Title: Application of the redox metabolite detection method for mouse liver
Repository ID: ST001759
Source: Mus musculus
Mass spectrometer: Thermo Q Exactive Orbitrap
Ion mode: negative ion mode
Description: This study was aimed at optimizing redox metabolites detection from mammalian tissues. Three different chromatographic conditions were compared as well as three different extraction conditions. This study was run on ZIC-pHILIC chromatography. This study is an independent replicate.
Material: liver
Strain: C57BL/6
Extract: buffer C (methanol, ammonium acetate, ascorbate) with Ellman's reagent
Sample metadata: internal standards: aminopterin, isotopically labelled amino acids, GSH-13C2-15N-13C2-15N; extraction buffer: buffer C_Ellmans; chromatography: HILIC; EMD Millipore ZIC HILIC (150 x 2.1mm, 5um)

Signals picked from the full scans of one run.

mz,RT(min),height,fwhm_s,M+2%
341.282,2.28,3.8e4,8,-
238.128,2.28,3.2e4,34,-
191.108,2.28,2.9e4,21,-
393.981,2.28,2.8e4,9,-
398.102,2.30,6.4e4,6,32
207.058,2.31,8.6e4,12,-
153.019,2.31,7.2e4,10,-
183.103,2.31,3.5e4,33,-
107.036,2.31,2.8e4,10,-
225.008,2.31,2.7e4,6,-
473.328,2.31,2.5e4,12,-
235.134,2.31,2.4e4,15,-
170.028,2.33,1.5e5,12,-
169.123,2.36,4.8e4,93,-
265.029,2.36,4.5e4,6,-
113.061,2.36,3.5e4,9,-
221.183,2.36,3.5e4,3,-
166.023,2.36,2.5e4,9,-
197.987,2.38,1.6e5,22,-
179.000,2.38,1.3e5,40,-
207.012,2.38,8.9e4,9,-
168.984,2.38,5.5e4,6,-
170.004,2.38,5.0e4,6,-
111.045,2.38,4.1e4,31,-
160.062,2.38,3.9e4,15,-
365.234,2.38,3.9e4,6,-
211.134,2.38,3.4e4,7,-
182.989,2.38,3.3e4,18,-
360.240,2.38,3.2e4,6,-
96.985,2.38,2.7e4,30,-
294.135,2.38,2.5e4,19,-
311.915,2.38,2.5e4,6,-
125.097,2.38,2.4e4,15,-
122.003,2.41,2.0e5,13,-
178.999,2.41,7.8e4,18,-
646.988,2.41,4.4e4,15,-
849.609,2.41,3.2e4,6,-
123.999,2.41,3.1e4,9,-
224.986,2.41,2.7e4,3,-
116.014,2.41,2.5e4,6,-
254.698,2.43,2.9e5,5,-
127.985,2.43,2.6e5,7,-
428.112,2.43,2.2e5,4,26
141.983,2.43,2.2e5,7,-
192.013,2.43,1.7e5,6,-
126.996,2.43,1.2e5,7,-
178.984,2.43,1.1e5,9,-
503.982,2.43,9.8e4,6,-
344.036,2.43,9.7e4,7,-
236.002,2.43,9.6e4,6,-
197.012,2.43,9.4e4,6,-
143.980,2.43,9.2e4,6,-
309.102,2.43,6.6e4,3,-
126.991,2.43,5.4e4,6,-
279.992,2.43,4.6e4,6,-
229.156,2.43,4.3e4,6,-
78.011,2.43,4.2e4,57,-
206.004,2.43,4.2e4,6,-
277.029,2.43,4.0e4,6,-
155.072,2.43,3.5e4,43,-
152.035,2.43,3.0e4,34,-
297.111,2.43,2.6e4,6,-
227.997,2.43,2.5e4,4,-
315.023,2.43,2.4e4,6,-
632.972,2.43,2.4e4,13,-
414.097,2.45,6.2e4,4,-
121.041,2.46,2.5e5,7,-
202.109,2.46,1.5e5,7,-
149.036,2.46,1.5e5,7,-
165.067,2.46,1.4e5,7,-
209.990,2.46,1.1e5,7,-
237.052,2.46,1.0e5,4,-
236.093,2.46,1.0e5,3,-
206.082,2.46,7.2e4,9,-
107.061,2.46,6.5e4,6,-
461.041,2.46,5.8e4,5,-
169.087,2.46,5.7e4,78,-
168.013,2.46,4.3e4,9,-
490.881,2.46,4.2e4,5,-
385.035,2.46,3.9e4,5,-
234.697,2.46,3.6e4,7,-
259.034,2.46,3.4e4,3,-
151.051,2.46,3.4e4,6,-
514.673,2.48,5.6e4,7,-
220.147,2.48,3.9e4,10,-
109.041,2.48,3.7e4,76,-
244.985,2.48,3.5e4,8,-
213.015,2.48,2.6e4,18,-
857.524,2.48,2.5e4,9,-
180.034,2.48,2.4e4,9,-
170.991,2.48,2.3e4,10,-
303.233,2.51,4.2e4,4,-
123.056,2.51,3.9e4,25,-
327.233,2.51,3.6e4,4,-
96.970,2.51,2.8e4,9,-
125.061,2.51,2.7e4,6,-
125.024,2.51,2.5e4,21,-
394.966,2.53,4.9e4,6,-
172.991,2.53,2.1e5,9,-
169.098,2.53,3.9e4,79,-
112.040,2.53,3.7e4,39,-
182.010,2.53,3.4e4,18,-
331.000,2.53,3.2e4,4,-
199.134,2.53,2.3e4,15,-
178.984,2.56,1.1e5,21,-
148.988,2.56,6.0e4,12,-
103.040,2.56,3.3e4,38,-
194.006,2.56,2.3e4,9,-
222.027,2.58,2.6e4,4,-
100.040,2.58,2.5e4,15,-
145.077,2.61,9.4e4,18,-
849.610,2.61,3.0e4,7,-
150.998,2.61,2.8e4,6,-
192.067,2.61,2.6e4,13,-
211.134,2.61,2.6e4,7,-
171.012,2.63,6.6e4,13,-
160.062,2.63,3.5e4,7,-
151.051,2.63,3.3e4,12,-
163.985,2.63,3.3e4,13,-
166.023,2.63,3.2e4,35,-
96.009,2.63,3.0e4,31,-
268.236,2.63,2.9e4,9,-
121.999,2.63,2.8e4,16,-
122.036,2.63,2.8e4,7,-
121.004,2.63,2.6e4,9,-
93.018,2.63,2.4e4,15,-
116.929,2.66,2.4e5,42,-
322.908,2.66,2.0e5,14,-
148.988,2.66,6.7e4,13,-
194.906,2.66,4.2e4,7,-
131.035,2.66,3.0e4,7,-
232.925,2.66,2.9e4,6,-
159.066,2.66,2.8e4,22,-
154.947,2.66,2.6e4,20,-
192.999,2.66,2.5e4,6,-
149.000,2.68,1.6e5,12,-
149.061,2.68,2.6e4,7,-
178.985,2.71,1.2e5,9,-
114.936,2.71,7.9e4,6,-
131.071,2.71,5.6e4,29,-
210.023,2.71,4.7e4,15,-
93.001,2.71,3.3e4,21,-
125.900,2.71,3.0e4,16,-
173.082,2.71,2.8e4,12,-
194.005,2.71,2.6e4,23,-
114.020,2.73,2.5e4,17,-
234.158,2.73,2.5e4,5,-
261.937,2.78,2.4e5,14,-
178.984,2.78,1.2e5,11,-
158.082,2.78,1.0e5,21,-
397.948,2.78,4.3e4,20,-
121.998,2.78,3.9e4,14,-
94.006,2.78,2.8e4,9,-
168.013,2.78,2.6e4,12,-
116.014,2.78,2.5e4,11,-
126.012,2.81,1.4e5,14,-
153.067,2.81,4.3e4,21,-
442.932,2.81,2.9e4,17,-
269.212,2.81,2.6e4,8,-
247.170,2.81,2.5e4,3,-
136.994,2.83,2.7e5,72,-
165.993,2.83,7.4e4,66,-
148.988,2.83,7.2e4,12,-
83.014,2.83,5.8e4,12,-
151.993,2.83,5.1e4,54,-
224.986,2.83,4.4e4,5,-
140.978,2.83,4.3e4,58,-
128.009,2.83,3.8e4,11,-
99.045,2.83,3.3e4,36,-
199.098,2.83,3.2e4,54,-
228.932,2.83,3.2e4,23,-
121.004,2.83,2.7e4,12,-
123.999,2.83,2.5e4,14,-
76.970,2.86,2.8e5,123,-
188.986,2.86,9.8e4,12,-
128.035,2.86,9.3e4,144,-
307.960,2.86,7.3e4,41,-
71.014,2.86,4.3e4,40,-
311.296,2.86,3.3e4,8,-
94.993,2.86,3.2e4,46,-
248.973,2.86,2.8e4,8,-
108.022,2.86,2.6e4,17,-
84.991,2.86,2.6e4,6,-
192.998,2.86,2.6e4,14,-
157.051,2.86,2.6e4,14,-
178.984,2.88,1.3e5,18,-
246.992,2.88,9.1e4,10,-
220.019,2.88,8.0e4,23,-
143.035,2.88,3.0e4,18,-
136.040,2.91,3.7e4,48,-
125.061,2.91,2.9e4,15,-
156.067,2.91,2.9e4,15,-
105.056,2.91,2.9e4,8,-
170.991,2.91,2.5e4,23,-
150.002,2.93,3.1e5,70,-
122.007,2.93,2.6e5,57,-
113.061,2.93,4.2e4,38,-
125.900,2.93,3.7e4,6,-
258.921,2.93,3.6e4,26,-
161.009,2.93,3.5e4,75,-
